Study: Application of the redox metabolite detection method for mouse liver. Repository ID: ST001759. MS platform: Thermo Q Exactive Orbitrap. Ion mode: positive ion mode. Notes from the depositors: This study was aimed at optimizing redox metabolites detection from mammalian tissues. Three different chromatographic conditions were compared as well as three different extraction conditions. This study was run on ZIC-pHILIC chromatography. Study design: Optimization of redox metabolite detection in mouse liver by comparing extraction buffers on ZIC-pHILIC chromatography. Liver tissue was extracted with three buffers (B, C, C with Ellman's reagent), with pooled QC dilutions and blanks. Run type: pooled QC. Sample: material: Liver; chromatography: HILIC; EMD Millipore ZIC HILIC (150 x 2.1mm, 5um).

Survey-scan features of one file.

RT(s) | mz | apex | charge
308 | 252.159 | 3.4e4 | -
308 | 362.211 | 3.2e4 | -
309 | 337.144 | 3.1e4 | -
309 | 685.615 | 2.9e4 | -
309 | 217.107 | 2.4e4 | -
311 | 130.123 | 8.3e4 | -
311 | 429.132 | 6.2e4 | -
311 | 201.052 | 4.9e4 | -
311 | 183.101 | 4.4e4 | -
311 | 240.109 | 4.2e4 | -
311 | 360.201 | 4.1e4 | -
311 | 357.283 | 3.8e4 | -
311 | 616.477 | 3.6e4 | -
311 | 246.134 | 3.4e4 | -
311 | 142.086 | 3.0e4 | -
311 | 535.265 | 2.9e4 | -
311 | 376.305 | 2.9e4 | -
312 | 137.040 | 1.4e5 | -
312 | 303.071 | 5.1e4 | -
312 | 364.136 | 4.7e4 | -
312 | 119.035 | 4.3e4 | -
312 | 137.003 | 4.3e4 | -
312 | 164.067 | 3.4e4 | -
312 | 417.376 | 2.6e4 | -
312 | 279.180 | 2.3e4 | -
314 | 407.269 | 2.4e5 | -
314 | 399.250 | 2.3e5 | -
314 | 322.295 | 9.6e4 | -
314 | 74.099 | 5.1e4 | -
314 | 109.101 | 3.6e4 | -
314 | 600.468 | 3.5e4 | -
314 | 682.596 | 3.2e4 | -
314 | 229.199 | 2.9e4 | -
314 | 372.319 | 2.7e4 | -
314 | 574.494 | 2.7e4 | -
314 | 230.175 | 2.6e4 | -
315 | 440.943 | 2.7e5 | 1
315 | 143.154 | 7.9e4 | -
315 | 462.925 | 5.7e4 | -
315 | 422.337 | 4.4e4 | -
315 | 448.350 | 3.0e4 | -
315 | 213.123 | 2.8e4 | -
315 | 334.338 | 2.7e4 | -
315 | 143.040 | 2.5e4 | -
317 | 112.051 | 6.3e4 | -
317 | 181.010 | 5.8e4 | -
317 | 510.311 | 4.2e4 | -
317 | 159.157 | 3.8e4 | -
317 | 306.300 | 3.7e4 | -
317 | 319.284 | 3.6e4 | -
317 | 154.086 | 3.2e4 | -
317 | 168.123 | 3.2e4 | -
318 | 175.002 | 1.7e5 | -
318 | 295.066 | 1.6e5 | -
318 | 137.055 | 3.9e4 | -
318 | 338.341 | 3.4e4 | -
318 | 238.180 | 2.6e4 | -
318 | 135.081 | 2.3e4 | -
320 | 244.111 | 7.5e4 | -
320 | 175.133 | 3.7e4 | -
320 | 127.075 | 2.5e4 | -
321 | 200.128 | 4.4e4 | -
321 | 477.397 | 3.6e4 | -
321 | 410.186 | 3.3e4 | -
321 | 242.284 | 2.7e4 | -
323 | 173.092 | 1.1e5 | -
323 | 178.086 | 5.4e4 | -
323 | 200.054 | 5.2e4 | -
323 | 293.196 | 2.6e4 | -
324 | 144.095 | 3.9e4 | -
324 | 169.170 | 3.1e4 | -
324 | 780.550 | 2.4e4 | -
324 | 126.091 | 2.3e4 | -
326 | 268.140 | 9.9e4 | -
326 | 256.097 | 5.9e4 | -
326 | 111.055 | 4.1e4 | -
327 | 129.066 | 3.2e4 | -
327 | 280.162 | 2.8e4 | -
327 | 193.159 | 2.4e4 | -
329 | 277.237 | 2.8e4 | -
329 | 448.350 | 2.3e4 | -
330 | 228.098 | 1.3e5 | -
330 | 209.092 | 8.8e4 | -
330 | 144.096 | 8.4e4 | -
330 | 144.108 | 7.3e4 | -
330 | 121.028 | 3.4e4 | -
330 | 132.107 | 3.3e4 | -
330 | 165.091 | 2.4e4 | -
332 | 202.155 | 3.4e4 | -
332 | 616.477 | 2.9e4 | -
332 | 334.338 | 2.8e4 | -
332 | 685.615 | 2.7e4 | -
332 | 665.465 | 2.7e4 | -
333 | 144.096 | 1.0e5 | -
333 | 132.097 | 4.7e4 | -
333 | 521.381 | 4.1e4 | -
333 | 329.142 | 2.8e4 | -
335 | 263.168 | 9.4e4 | -
335 | 144.097 | 9.2e4 | -
335 | 261.121 | 6.7e4 | -
